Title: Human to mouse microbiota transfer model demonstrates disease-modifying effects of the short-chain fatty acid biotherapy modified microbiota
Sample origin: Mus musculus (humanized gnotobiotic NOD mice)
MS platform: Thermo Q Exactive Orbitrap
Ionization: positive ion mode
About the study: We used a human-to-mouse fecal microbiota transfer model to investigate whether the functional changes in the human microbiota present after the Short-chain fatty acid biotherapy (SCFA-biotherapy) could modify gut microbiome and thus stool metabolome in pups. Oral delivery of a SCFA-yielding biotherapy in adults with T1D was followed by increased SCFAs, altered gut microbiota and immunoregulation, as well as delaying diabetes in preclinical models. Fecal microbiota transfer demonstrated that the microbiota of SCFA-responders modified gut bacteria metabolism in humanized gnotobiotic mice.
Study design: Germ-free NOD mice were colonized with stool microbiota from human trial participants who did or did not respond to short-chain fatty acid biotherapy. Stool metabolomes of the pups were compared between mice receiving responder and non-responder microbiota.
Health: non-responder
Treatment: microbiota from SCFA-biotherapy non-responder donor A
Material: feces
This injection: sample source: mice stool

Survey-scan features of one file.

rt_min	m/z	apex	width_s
20.34	282.182	4.8e6	24
20.34	188.176	3.7e6	316
20.34	258.134	1.6e6	26
20.34	286.177	1.1e6	23
20.35	137.108	1.9e6	38
20.37	182.129	1.3e6	17
20.37	346.209	1.2e6	11
20.37	162.929	1.0e6	26
20.38	292.152	2.2e6	15
20.40	151.637	4.6e6	11
20.40	326.171	1.5e6	14
20.40	324.165	1.4e6	18
20.41	391.234	1.5e6	20
20.41	418.219	1.5e6	16
20.41	432.213	1.0e6	29
20.43	179.118	2.4e6	41
20.43	301.176	2.1e6	33
20.43	338.146	1.9e6	26
20.43	149.108	1.6e6	48
20.43	305.150	1.4e6	33
20.45	224.129	2.6e6	60
20.45	243.171	1.6e6	23
20.45	394.198	1.4e6	26
20.46	312.192	4.0e6	20
20.46	244.178	1.6e6	15
20.46	276.171	1.4e6	25
20.46	343.206	1.0e6	28
20.48	373.173	2.7e6	32
20.48	322.176	2.5e6	46
20.48	325.176	1.8e6	26
20.48	424.209	1.4e6	27
20.48	151.575	1.4e6	13
20.48	151.672	1.0e6	13
20.49	151.643	2.7e6	9
20.49	145.120	1.6e6	12
20.49	445.242	1.2e6	15
20.49	245.186	1.1e6	10
20.51	268.166	4.8e6	36
20.51	324.145	1.1e6	60
20.53	340.188	2.1e6	19
20.53	412.208	1.0e6	12
20.53	344.170	1.0e6	22
20.54	356.182	2.4e6	26
20.54	296.161	2.3e6	14
20.54	217.155	2.3e6	11
20.54	295.166	2.1e6	38
20.54	398.228	1.7e6	20
20.54	335.160	1.1e6	32
20.54	385.217	9.7e5	16
20.56	327.192	4.0e6	15
20.56	437.204	3.9e6	13
20.56	366.202	2.0e6	24
20.56	359.163	2.0e6	19
20.56	357.250	1.6e6	13
20.56	576.256	1.1e6	13
20.56	242.150	1.1e6	14
20.56	404.251	1.0e6	17
20.56	270.134	1.0e6	27
20.57	293.161	2.1e6	22
20.57	369.166	1.2e6	44
20.59	384.212	3.2e6	25
20.60	153.103	4.0e6	26
20.60	236.150	2.4e6	31
20.60	179.129	1.7e6	10
20.60	451.256	1.1e6	11
20.60	402.235	1.0e6	18
20.62	201.124	3.3e6	27
20.62	383.229	1.8e6	11
20.62	125.108	1.1e6	25
20.64	377.219	2.5e6	14
20.64	294.677	9.9e5	18
20.64	138.092	9.9e5	26
20.67	251.139	3.3e6	19
20.68	407.229	2.3e6	15
20.70	341.219	3.8e6	12
20.70	367.234	3.4e6	16
20.70	302.171	2.8e6	16
20.70	281.150	2.7e6	21
20.70	310.176	2.7e6	31
20.71	372.213	3.4e6	27
20.71	364.187	2.6e6	42
20.71	324.191	2.3e6	33
20.71	332.170	2.1e6	26
20.71	333.178	1.1e6	31
20.73	131.100	9.8e5	8
20.75	361.176	1.0e6	19
20.75	290.172	1.0e6	19
20.76	381.165	1.3e6	34
20.78	416.207	4.4e6	25
20.78	401.251	2.6e6	10
20.78	481.215	1.3e6	15
20.78	318.179	1.1e6	16
20.79	250.156	3.1e6	16
20.79	116.107	1.8e6	20
20.81	100.076	9.7e5	35
20.82	287.670	2.9e6	17
20.82	411.236	2.3e6	13
20.82	355.186	2.2e6	40
20.82	200.140	1.7e6	21
20.82	326.172	1.1e6	22
